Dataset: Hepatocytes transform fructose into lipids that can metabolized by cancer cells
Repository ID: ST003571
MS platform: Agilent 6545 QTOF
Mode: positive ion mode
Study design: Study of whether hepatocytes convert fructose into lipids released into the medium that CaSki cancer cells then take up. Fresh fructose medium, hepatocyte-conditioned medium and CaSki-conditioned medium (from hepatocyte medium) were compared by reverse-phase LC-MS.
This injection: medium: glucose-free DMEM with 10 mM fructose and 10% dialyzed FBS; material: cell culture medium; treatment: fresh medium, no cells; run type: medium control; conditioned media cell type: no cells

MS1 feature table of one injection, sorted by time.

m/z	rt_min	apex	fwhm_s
761.5	26.42	2.8e2	3
482.4	26.43	4.1e2	7
908.6	26.43	3.2e2	8
980.6	26.43	2.7e2	9
722.5	26.44	4.0e2	8
864.5	26.45	3.0e2	5
488.4	26.46	4.1e2	5
788.5	26.47	2.6e2	7
744.5	26.50	3.1e2	17
849.5	26.50	3.0e2	4
876.5	26.50	2.6e2	4
836.6	26.51	3.0e2	2
678.5	26.52	3.2e2	8
700.4	26.52	3.2e2	8
284.3	26.62	3.3e2	3
836.6	26.64	2.8e2	5
488.4	26.67	3.7e2	10
864.5	26.67	2.8e2	10
849.5	26.68	2.8e2	3
952.6	26.68	2.6e2	4
722.5	26.69	2.7e2	3
805.5	26.70	2.6e2	3
893.5	26.72	2.6e2	4
980.6	26.72	3.2e2	6
239.2	26.73	5.8e2	17
880.6	26.73	2.8e2	5
700.4	26.74	3.0e2	4
656.4	26.74	2.9e2	4
678.5	26.76	3.2e2	3
722.5	26.78	2.7e2	6
722.5	26.91	3.6e2	3
672.4	26.94	3.1e2	4
